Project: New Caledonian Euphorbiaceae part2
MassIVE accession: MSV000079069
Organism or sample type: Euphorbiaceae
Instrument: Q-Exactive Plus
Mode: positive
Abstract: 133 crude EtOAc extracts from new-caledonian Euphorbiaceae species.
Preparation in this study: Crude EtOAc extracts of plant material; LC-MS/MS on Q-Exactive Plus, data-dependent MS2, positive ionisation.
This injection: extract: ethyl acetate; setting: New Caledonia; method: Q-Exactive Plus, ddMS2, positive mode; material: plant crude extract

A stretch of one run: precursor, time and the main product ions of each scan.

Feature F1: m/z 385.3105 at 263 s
#M/Z,height
81.0704,52.7
95.0860,85.2
107.0859,54.4
109.1015,63.9
121.1013,60.1
123.1169,51.0
135.1169,92.5
145.1011,51.2
163.1116,100.0
191.1796,75.7

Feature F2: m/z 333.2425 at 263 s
#M/Z,height
81.0705,34.4
93.0704,39.6
95.0860,52.5
107.0859,95.1
109.1016,43.3
121.1014,60.6
135.1169,100.0
149.1326,46.0
163.1481,36.3
243.2108,43.1

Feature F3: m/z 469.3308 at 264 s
#M/Z,height
95.0859,90.6
107.0858,77.0
109.1016,71.9
119.0858,65.1
121.1014,97.5
133.1013,75.0
135.1170,58.7
147.1167,56.8
269.1898,100.0
305.2114,82.6

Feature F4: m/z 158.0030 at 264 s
#M/Z,height
55.9351,19.4
78.9975,19.2
97.0080,27.2
106.9922,100.0
115.9643,16.0
117.9596,13.5
125.0026,90.6
128.9508,26.2
135.9454,11.9
146.9612,6.8

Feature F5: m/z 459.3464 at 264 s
#M/Z,height
81.0703,60.1
95.0859,100.0
107.0859,57.4
109.1014,68.2
121.1013,75.1
133.1013,53.3
135.1168,72.2
145.1013,50.8
147.1166,51.2
159.1168,50.0

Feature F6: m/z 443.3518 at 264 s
#M/Z,height
81.0704,72.4
95.0859,100.0
107.0859,19.3
109.1015,39.6
121.1013,22.5
123.1169,37.7
133.1013,18.8
135.1169,25.1
137.1325,82.6
145.1012,16.9

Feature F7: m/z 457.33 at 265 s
#M/Z,height
81.0704,63.6
95.0859,100.0
107.0858,60.4
109.1015,62.5
121.1014,62.2
133.1012,50.3
135.1169,48.7
147.1168,50.0
173.1325,52.6
439.3198,49.9

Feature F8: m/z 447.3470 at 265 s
#M/Z,height
95.0859,80.1
107.0859,55.2
109.1015,53.6
121.1014,71.9
135.1169,100.0
147.1169,44.6
149.1324,51.9
161.1324,71.3
175.1481,42.0
191.1794,51.4

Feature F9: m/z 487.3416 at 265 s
#M/Z,height
95.0859,62.3
135.1169,57.6
175.1482,82.0
187.1479,57.4
189.1635,70.6
205.1588,65.2
233.1533,53.4
441.3367,90.3
469.3322,100.0
487.3427,68.7

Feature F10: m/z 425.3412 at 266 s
#M/Z,height
81.0703,58.5
95.0860,100.0
107.0858,62.5
109.1015,75.9
119.0858,59.2
121.1014,79.7
133.1012,69.7
135.1169,68.4
147.1168,61.0
161.1324,65.4

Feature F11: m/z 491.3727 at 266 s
#M/Z,height
95.0859,89.7
107.0858,60.3
109.1015,60.8
119.0857,51.7
121.1014,98.2
123.1170,100.0
135.1169,67.2
147.1169,60.7
217.1587,73.4
235.1691,54.9

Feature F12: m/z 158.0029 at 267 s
#M/Z,height
55.9351,18.3
74.9381,7.4
78.9976,18.1
97.0080,24.0
106.9922,100.0
115.9643,18.3
117.9597,12.9
125.0026,84.6
128.9508,24.4
135.9454,11.8

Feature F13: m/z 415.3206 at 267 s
#M/Z,height
81.0704,65.2
95.0859,94.5
109.1014,43.8
121.1013,19.2
123.1169,40.1
133.1008,14.4
135.1169,17.6
137.1324,100.0
147.1170,17.9
161.1328,15.1

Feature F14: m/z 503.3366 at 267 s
#M/Z,height
95.0859,100.0
107.0857,69.6
109.1012,71.4
121.1013,91.7
133.1010,53.0
135.1170,56.2
149.1325,45.4
159.1168,41.1
161.1325,54.2
187.1480,39.7

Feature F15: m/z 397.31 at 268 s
#M/Z,height
95.0859,30.9
107.0858,20.6
109.1015,21.5
119.0859,20.7
121.1014,32.4
133.1012,25.5
135.1169,27.4
147.1168,64.0
161.1325,100.0
191.1793,22.4

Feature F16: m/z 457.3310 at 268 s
#M/Z,height
95.0859,100.0
107.0859,77.8
109.1015,69.1
119.0858,65.4
121.1014,86.5
133.1013,80.6
135.1168,60.8
147.1169,62.0
159.1169,76.1
161.1323,60.2

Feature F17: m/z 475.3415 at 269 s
#M/Z,height
95.0859,100.0
107.0858,70.4
109.1014,83.2
119.0857,48.4
121.1012,77.1
123.1169,46.8
133.1010,60.2
135.1169,88.9
147.1167,52.0
191.1793,72.4

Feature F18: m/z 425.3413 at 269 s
#M/Z,height
81.0704,66.4
95.0859,100.0
107.0858,31.6
109.1015,46.5
121.1014,32.6
123.1170,35.1
133.1012,37.7
135.1169,27.7
137.1325,77.5
147.1168,38.8

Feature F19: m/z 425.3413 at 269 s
#M/Z,height
81.0704,65.0
95.0859,100.0
107.0858,30.4
109.1015,49.9
121.1013,29.2
123.1170,38.0
133.1012,39.3
135.1168,28.9
137.1324,89.6
147.1167,29.8

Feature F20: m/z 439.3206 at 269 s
#M/Z,height
95.0860,100.0
107.0858,84.2
109.1014,72.0
119.0857,65.5
121.1013,82.1
133.1014,57.0
135.1168,68.0
147.1168,62.4
159.1168,62.5
173.1326,53.5

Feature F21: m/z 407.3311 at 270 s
#M/Z,height
81.0704,64.7
95.0859,100.0
107.0858,59.4
109.1015,61.3
119.0858,68.7
121.1013,60.6
133.1012,53.3
135.1169,49.9
159.1169,61.0
407.3315,69.0

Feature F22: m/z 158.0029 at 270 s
#M/Z,height
55.9352,18.7
74.9381,6.4
78.9976,18.5
97.0081,27.1
106.9924,100.0
115.9644,18.2
117.9598,13.5
125.0028,89.1
128.9510,23.5
135.9455,10.8

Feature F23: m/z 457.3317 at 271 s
#M/Z,height
81.0705,46.4
95.0860,100.0
107.0859,53.6
109.1016,60.1
119.0858,43.6
121.1015,53.3
133.1015,43.0
135.1169,46.0
137.1326,42.1
161.1326,39.9

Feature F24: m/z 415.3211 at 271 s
#M/Z,height
95.0859,68.1
107.0858,48.6
109.1015,59.1
121.1014,57.4
135.1169,68.1
147.1169,47.6
191.1795,69.7
193.1225,90.6
397.3108,100.0
415.3234,48.1

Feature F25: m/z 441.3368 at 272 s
#M/Z,height
81.0705,64.7
95.0860,100.0
107.0859,78.0
109.1016,78.9
119.0857,66.6
121.1014,85.5
133.1012,83.1
135.1169,67.9
147.1169,70.3
161.1326,68.8

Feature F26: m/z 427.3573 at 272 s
#M/Z,height
81.0704,18.2
95.0860,25.3
109.1016,22.1
121.1015,21.0
135.1171,28.1
175.1481,17.3
205.1588,100.0
219.1744,19.0
409.3464,29.1
427.3574,56.5

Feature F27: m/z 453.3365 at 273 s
#M/Z,height
95.0860,81.5
107.0859,73.4
109.1016,70.9
119.0858,80.4
121.1015,66.2
145.1013,60.2
159.1170,69.3
187.1483,64.4
189.1636,92.5
201.1640,100.0

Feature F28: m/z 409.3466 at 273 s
#M/Z,height
69.0705,48.1
81.0704,69.0
95.0860,100.0
107.0859,52.5
109.1015,70.5
119.0858,52.6
121.1014,83.0
135.1169,54.5
161.1326,52.2
187.1483,46.7

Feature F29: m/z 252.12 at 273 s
#M/Z,height
95.0860,2.3
140.0343,34.8
168.0292,13.6
182.0813,90.1
183.0847,7.0
190.1113,3.8
199.1168,10.5
208.1219,2.6
210.0761,100.0
211.0795,8.6

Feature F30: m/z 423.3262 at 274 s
#M/Z,height
81.0705,78.1
95.0859,100.0
107.0859,91.3
109.1016,97.4
119.0858,69.7
121.1014,87.4
133.1015,85.0
159.1170,69.7
161.1327,67.5
187.1481,73.7

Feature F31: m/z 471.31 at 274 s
#M/Z,height
95.0860,80.7
107.0859,66.1
121.1015,75.0
159.1171,69.2
163.1118,68.2
187.1118,71.5
205.1227,67.8
205.1588,100.0
407.2938,74.3
425.3039,88.2

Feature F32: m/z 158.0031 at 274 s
#M/Z,height
55.9352,16.9
74.9382,7.2
78.9976,18.5
97.0081,25.9
106.9924,100.0
115.9644,19.7
117.9598,14.9
125.0028,86.6
128.9510,21.4
135.9455,11.8

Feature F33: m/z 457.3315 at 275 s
#M/Z,height
81.0704,68.8
95.0860,100.0
107.0860,57.0
109.1016,58.3
121.1016,60.0
123.1172,44.0
133.1015,50.1
135.1171,58.1
137.1326,61.9
159.1169,43.3

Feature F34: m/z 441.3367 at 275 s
#M/Z,height
81.0704,57.2
95.0860,100.0
107.0859,76.4
109.1016,82.4
119.0858,57.0
121.1014,93.6
133.1014,67.7
135.1170,77.1
145.1013,54.5
147.1169,55.9

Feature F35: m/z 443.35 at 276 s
#M/Z,height
81.0704,72.8
95.0860,100.0
107.0859,72.6
109.1015,82.8
119.0857,56.6
121.1014,85.1
133.1013,54.6
135.1168,68.4
161.1329,49.6
425.3457,48.9

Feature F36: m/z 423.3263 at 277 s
#M/Z,height
81.0704,65.6
95.0859,100.0
107.0859,84.4
109.1016,78.4
119.0858,65.7
121.1014,87.1
133.1013,71.3
135.1169,72.0
159.1167,70.8
161.1325,59.4

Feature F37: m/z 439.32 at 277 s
#M/Z,height
81.0704,66.7
95.0860,100.0
107.0859,82.1
109.1015,90.4
119.0856,58.3
121.1014,82.0
133.1013,64.6
135.1169,79.1
145.1012,56.6
147.1169,62.1

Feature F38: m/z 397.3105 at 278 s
#M/Z,height
81.0704,67.4
95.0860,100.0
107.0859,37.8
109.1015,43.5
121.1014,43.9
133.1013,43.7
135.1169,50.8
137.1325,57.4
147.1169,61.8
161.1326,80.8

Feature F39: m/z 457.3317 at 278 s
#M/Z,height
81.0704,60.6
95.0860,100.0
107.0860,71.5
109.1015,63.6
121.1014,75.8
133.1012,63.8
135.1168,70.6
147.1169,57.3
161.1327,64.0
191.1796,62.2

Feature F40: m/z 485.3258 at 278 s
#M/Z,height
95.0861,100.0
107.0859,64.1
109.1015,67.4
119.0858,79.1
121.1013,63.7
133.1009,71.2
147.1166,67.6
159.1167,60.4
187.1485,65.5
189.1638,68.1

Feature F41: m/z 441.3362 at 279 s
#M/Z,height
81.0704,52.4
95.0859,100.0
107.0859,63.7
109.1015,69.1
119.0858,46.7
121.1014,59.0
133.1013,49.0
135.1169,53.1
147.1168,47.3
161.1326,42.3

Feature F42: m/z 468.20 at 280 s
#M/Z,height
105.0339,100.0
106.0372,11.6
224.1071,41.6
225.1105,11.9
274.0839,8.2
385.1918,8.1
386.1947,5.9
407.1730,38.3
408.1764,24.4
468.1980,25.2

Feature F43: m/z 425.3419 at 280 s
#M/Z,height
81.0705,63.8
95.0860,100.0
107.0859,51.1
109.1016,66.5
121.1015,57.8
123.1171,48.5
133.1014,53.2
135.1170,44.7
147.1170,49.0
161.1327,62.4

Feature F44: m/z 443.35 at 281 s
#M/Z,height
81.0705,57.6
95.0861,86.1
97.0654,100.0
107.0859,51.9
109.1016,67.5
121.1015,61.7
135.1171,64.7
161.1328,51.1
191.1799,48.8
425.3444,62.3

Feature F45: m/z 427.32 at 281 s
#M/Z,height
95.0861,90.7
107.0860,61.4
109.1018,76.3
119.0860,60.7
121.1015,65.3
133.1015,74.9
145.1015,100.0
159.1172,58.3
185.1329,92.1
203.1434,68.9

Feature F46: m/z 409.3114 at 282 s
#M/Z,height
95.0862,69.2
107.0862,57.0
121.1018,61.6
133.1017,65.5
145.1016,100.0
147.1174,61.3
159.1174,85.5
161.1330,60.5
185.1331,95.9
203.1438,62.6

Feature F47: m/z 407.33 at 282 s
#M/Z,height
69.0707,66.8
81.0706,71.9
95.0863,100.0
107.0861,76.5
109.1018,78.2
119.0860,65.2
121.1018,66.0
135.1172,59.9
187.1487,74.9
407.3318,70.9

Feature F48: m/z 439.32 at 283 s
#M/Z,height
95.0860,96.9
107.0859,82.7
109.1016,95.8
119.0859,77.7
121.1015,100.0
133.1013,71.9
135.1171,69.7
137.0962,76.2
147.1170,62.0
159.1169,68.3

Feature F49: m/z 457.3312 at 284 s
#M/Z,height
81.0705,58.6
95.0860,100.0
107.0859,65.9
109.1016,73.8
119.0859,50.3
121.1014,70.2
123.1172,54.2
133.1014,48.3
135.1169,58.3
147.1171,57.7

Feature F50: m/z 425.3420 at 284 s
#M/Z,height
81.0704,59.6
95.0859,100.0
107.0858,68.8
109.1015,66.2
119.0858,59.2
121.1014,67.3
133.1013,59.5
135.1169,65.1
161.1325,51.1
189.1640,49.6

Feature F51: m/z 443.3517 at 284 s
#M/Z,height
81.0704,56.9
95.0860,100.0
107.0859,52.3
109.1016,64.8
121.1014,54.4
123.1171,42.0
133.1013,40.8
135.1169,58.7
137.1325,55.1
147.1168,38.5

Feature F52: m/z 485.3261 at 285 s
#M/Z,height
95.0860,100.0
107.0859,54.6
109.1015,54.0
119.0858,59.2
121.1014,70.7
133.1013,56.4
135.1171,46.3
145.1015,46.7
187.1481,48.4
189.1637,51.1

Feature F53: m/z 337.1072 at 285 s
#M/Z,height
131.0493,100.0
135.0441,50.0
161.0597,77.4
176.0469,9.4
177.0545,9.3
231.0806,8.6
261.0909,37.4
289.0857,35.8
319.0965,14.1
337.1071,12.3

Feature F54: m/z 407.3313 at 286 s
#M/Z,height
64.0793,56.5
95.0859,100.0
107.0859,69.6
109.1014,57.7
119.0855,47.3
121.1015,56.2
133.1012,67.2
145.1013,46.9
159.1172,54.8
187.1480,56.0

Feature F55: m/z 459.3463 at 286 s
#M/Z,height
95.0860,100.0
107.0859,82.6
109.1016,84.1
119.0858,70.1
121.1013,88.1
133.1013,75.8
135.1169,73.7
161.1326,65.8
173.1325,80.6
187.1482,61.7

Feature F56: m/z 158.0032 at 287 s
#M/Z,height
55.9352,14.7
74.9382,9.1
78.9977,17.8
97.0082,28.5
106.9925,100.0
115.9645,24.9
117.9599,18.5
125.0029,92.3
128.9511,19.8
135.9456,9.3

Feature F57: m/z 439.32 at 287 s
#M/Z,height
81.0706,52.8
95.0861,100.0
107.0861,71.7
109.1017,66.8
119.0859,66.6
121.1016,72.1
133.1016,61.2
135.1172,60.3
147.1170,51.5
159.1170,54.1

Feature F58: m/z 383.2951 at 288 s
#M/Z,height
95.0860,31.0
107.0860,23.3
109.1016,24.9
119.0859,33.3
121.1015,22.9
133.1014,24.6
145.1013,42.5
163.1118,100.0
177.1275,26.8
383.2950,32.3

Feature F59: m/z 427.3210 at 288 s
#M/Z,height
81.0705,52.8
95.0860,100.0
107.0859,55.8
109.1016,71.8
121.1014,66.4
133.1015,51.4
135.1170,65.7
147.1169,46.7
159.1170,54.6
161.1328,53.2

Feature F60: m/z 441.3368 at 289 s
#M/Z,height
95.0859,100.0
107.0860,62.5
109.1016,78.2
119.0859,52.4
121.1015,75.6
133.1012,55.2
135.1170,69.1
147.1170,55.5
159.1169,68.6
441.3379,67.1
